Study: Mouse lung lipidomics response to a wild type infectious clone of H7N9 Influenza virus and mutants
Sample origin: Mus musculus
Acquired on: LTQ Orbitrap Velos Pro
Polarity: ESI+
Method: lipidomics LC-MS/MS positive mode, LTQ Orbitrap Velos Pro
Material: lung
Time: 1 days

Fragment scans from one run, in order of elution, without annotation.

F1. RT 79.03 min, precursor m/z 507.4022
m/z	499.1396	491.1949	490.3485	489.4728	488.7328	477.2015	471.4261	463.3502	462.3595	461.4220	453.2588	451.4624	450.1175	449.3454	448.4412	447.2983	431.3167	419.3884	393.2870	377.2743	375.3797	363.2594	349.3812	345.3170	337.1260	321.2451	279.1730	252.9929
abundance	5	3	12	100	7	4	11	5	84	16	3	4	14	8	12	17	4	8	3	4	2	4	3	3	3	4	3	5

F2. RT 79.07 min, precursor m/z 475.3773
m/z	458.2828	457.4017	439.3945	429.5026	420.1587	419.1970	417.3688	415.2778	401.2677	387.2117	363.1135	335.2479	321.2097	317.2081	307.2285	303.1741	289.2024	285.1627	239.1001	238.1302	237.1223	181.0897	169.1386	155.1271	149.1566	141.0547	125.0090	99.1198
abundance	10	58	5	4	4	100	11	14	4	7	10	8	6	16	13	13	14	5	6	7	3	3	6	11	3	11	3	9

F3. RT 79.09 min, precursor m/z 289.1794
m/z	272.0875	271.1538	261.1716	257.2659	253.2076	247.1573	243.2191	233.2437	231.1848	230.0642	229.0815	228.2371	225.0064	217.0883	215.2296	213.1909	205.1415	202.2363	201.1605	191.1631	189.2211	181.1086	165.1244	149.0631	123.1501	107.1322	106.1338	97.1058
abundance	30	100	4	5	7	10	12	4	6	10	36	10	8	3	6	5	4	4	4	3	4	4	6	5	3	9	35	7

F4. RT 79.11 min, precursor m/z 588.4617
m/z	579.3672	571.4290	570.4341	560.5508	553.3882	552.4821	546.5162	544.6084	543.5800	535.4836	530.5294	528.3155	512.2938	500.4438	499.3989	489.4433	477.5618	471.1577	470.4400	458.3199	447.4557	441.4064	401.2292	383.3251	376.4192	341.2794	332.2708	142.0141
abundance	9	42	100	10	10	7	7	8	7	7	12	16	8	6	6	8	7	8	6	6	6	6	7	12	6	5	6	23

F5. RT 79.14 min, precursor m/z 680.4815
m/z	663.6144	662.5501	645.6660	644.6995	636.6252	626.9642	624.4832	623.5719	622.6216	620.4611	617.5833	608.6380	606.6131	604.5652	603.7565	595.0325	581.4379	576.9139	568.5189	567.3077	563.3965	548.3718	537.4362	487.1546	451.5467	404.4825	325.3508	307.0454
abundance	28	100	7	4	3	5	30	4	7	8	5	7	7	5	2	3	4	2	5	2	4	2	2	4	2	2	3	3

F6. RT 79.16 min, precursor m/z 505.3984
m/z	497.0168	488.4281	487.4161	461.5105	460.2930	459.3076	447.2325	445.3354	431.3964	423.3145	418.4039	417.3150	407.2979	389.3268	388.2245	387.2429	347.2657	345.1428	323.2152	283.1139	278.0776	263.0699	255.2660	250.2361	243.1530	225.1601	211.2072	205.1886
abundance	5	17	100	4	10	6	31	27	4	8	4	5	9	5	7	5	5	5	5	5	6	8	5	5	6	6	4	4

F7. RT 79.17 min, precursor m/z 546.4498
m/z	529.4907	528.6064	448.1820	447.3156
abundance	16	10	3	100

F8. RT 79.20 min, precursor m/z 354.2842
m/z	337.2232	336.3890	175.0606	103.0580
abundance	30	7	67	100

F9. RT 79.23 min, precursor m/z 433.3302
m/z	424.7024	416.3674	415.4290	414.7115	375.2499	373.4615	345.1674	323.9117	322.9194	321.7932	320.9284	318.9540	307.1964	293.1885	289.1260	286.8389	275.1110	273.9022	211.0354	208.9785	149.0137	141.0944	127.0895	99.0837	85.1076
abundance	2	6	17	4	5	4	4	3	41	4	57	7	23	28	100	2	90	2	5	4	22	66	60	17	31

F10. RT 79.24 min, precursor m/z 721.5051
m/z	716.5330	520.1754	468.2469	353.1726	335.7700	229.1201	185.8788	185.0767	184.0730	148.8121	133.8984	100.1126
abundance	8	8	7	6	6	7	6	13	100	6	7	10

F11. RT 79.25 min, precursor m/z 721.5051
m/z	704.7275	703.7274	703.0558	686.5811	676.7952	675.6626	665.6030	664.5786	663.5184	661.4010	645.6281	633.5526	627.4346	623.6592	621.5592	615.7701	609.4862	605.4349	597.6693	591.5189	575.5543	573.4258	537.7040	491.5052	397.3052	325.2658	321.2680	184.0689
abundance	31	100	40	10	14	16	10	14	17	62	10	20	13	10	8	10	9	15	10	21	9	10	10	12	10	10	10	31

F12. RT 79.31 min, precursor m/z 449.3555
m/z	433.2487	432.3031	431.3535	430.4122	421.4017	405.2679	404.2106	403.4739	392.9985	391.2749	389.2672	375.3325	361.3542	335.1975	319.3175	309.2286	308.1836	307.3302	291.1376	290.1797	289.0970	150.0033	149.0491	143.0964	142.0708	141.0659	100.0778	85.1137
abundance	10	14	64	6	5	4	3	7	3	9	20	3	4	3	4	32	30	10	88	100	48	7	4	16	51	84	16	28
